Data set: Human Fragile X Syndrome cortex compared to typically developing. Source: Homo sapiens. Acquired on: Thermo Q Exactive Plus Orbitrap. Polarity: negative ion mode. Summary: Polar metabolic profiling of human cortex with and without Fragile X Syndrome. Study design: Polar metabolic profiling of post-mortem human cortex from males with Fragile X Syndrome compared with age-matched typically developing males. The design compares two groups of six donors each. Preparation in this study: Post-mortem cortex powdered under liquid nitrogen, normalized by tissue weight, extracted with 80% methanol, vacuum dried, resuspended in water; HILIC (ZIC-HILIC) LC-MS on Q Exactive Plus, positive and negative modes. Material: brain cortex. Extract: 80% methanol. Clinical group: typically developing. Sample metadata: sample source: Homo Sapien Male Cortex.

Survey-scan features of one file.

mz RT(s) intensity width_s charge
900.626 88 1.0e5 13 1
100.739 88 9.1e4 14 -
87.328 88 8.9e4 7 -
842.591 88 7.5e4 7 -
87.384 88 6.5e4 6 -
449.831 88 5.6e4 12 2
399.769 88 5.4e4 9 -
497.242 88 5.4e4 10 2
475.698 88 5.2e4 7 2
99.182 88 4.9e4 12 -
98.962 88 4.4e4 10 -
468.239 88 3.9e4 7 -
239.059 88 1.8e5 22 -
432.792 88 1.6e5 12 -
561.380 88 1.4e5 16 -
482.254 88 1.4e5 18 -
372.258 88 1.1e5 15 2
385.262 88 1.1e5 14 -
370.278 88 7.5e4 16 1
406.270 88 7.3e4 10 -
589.365 88 6.9e4 10 2
420.286 88 6.6e4 10 -
474.690 88 5.8e4 23 -
559.305 88 5.7e4 23 1
457.247 90 2.8e5 13 2
512.884 90 2.3e5 17 2
802.441 90 1.9e5 10 -
769.952 90 1.9e5 12 -
223.028 90 1.8e5 21 -
784.939 90 1.5e5 9 2
313.079 90 9.4e4 14 -
802.561 90 8.4e4 12 -
676.889 90 7.3e4 9 2
149.009 90 6.9e4 10 -
733.906 90 5.9e4 7 2
406.242 90 5.7e4 17 -
721.900 90 5.7e4 6 -
726.546 90 4.8e4 7 -
401.278 90 4.4e4 7 -
557.289 90 7.2e4 23 -
645.506 90 4.5e4 13 -
511.876 90 4.4e4 14 2
748.929 91 3.5e5 12 2
775.953 91 2.9e5 12 2
770.925 91 2.5e5 12 2
85.772 91 2.2e5 9 -
757.917 91 1.7e5 10 2
87.329 91 1.6e5 9 -
85.827 91 1.6e5 9 -
778.940 91 1.3e5 10 2
87.385 91 1.3e5 10 -
762.945 91 1.2e5 10 2
285.271 91 1.1e5 23 -
720.898 91 1.0e5 12 2
81.714 91 9.0e4 9 -
788.464 91 8.1e4 12 -
85.883 91 7.1e4 9 -
525.891 91 6.4e4 13 -
471.764 91 6.2e4 16 -
769.447 91 6.2e4 7 -
87.441 91 5.6e4 7 -
85.771 91 5.1e4 7 -
470.757 91 4.3e4 6 -
240.059 91 3.9e4 9 -
562.383 91 4.4e4 19 -
533.290 93 2.4e5 23 1
356.227 93 1.7e5 20 1
802.942 93 1.6e5 10 2
816.457 93 1.4e5 13 2
482.756 93 9.3e4 16 -
280.265 93 9.3e4 24 -
777.460 93 8.1e4 12 -
954.510 93 7.4e4 7 -
327.191 93 6.6e4 20 -
370.296 93 4.7e4 19 1
824.663 93 4.5e4 9 -
220.146 93 4.4e4 7 -
508.277 93 5.2e4 17 -
470.254 93 4.2e4 16 -
337.206 93 3.8e4 19 -
938.485 94 3.4e5 7 2
368.280 94 1.6e5 19 -
550.316 94 1.0e5 28 -
799.963 94 1.0e5 9 2
471.262 94 1.0e5 18 -
770.455 94 9.3e4 12 2
758.919 94 8.8e4 7 -
489.607 94 5.4e4 8 -
444.239 94 4.7e4 9 -
321.211 94 6.6e4 22 -
526.899 94 5.4e4 19 -
307.195 94 4.2e4 20 -
383.292 94 3.8e4 20 -
339.164 94 3.8e4 17 -
327.180 95 1.5e5 22 -
555.273 95 1.3e5 20 1
877.493 95 1.1e5 10 2
307.158 95 9.8e4 13 -
279.164 95 8.4e4 14 -
262.148 95 7.5e4 9 -
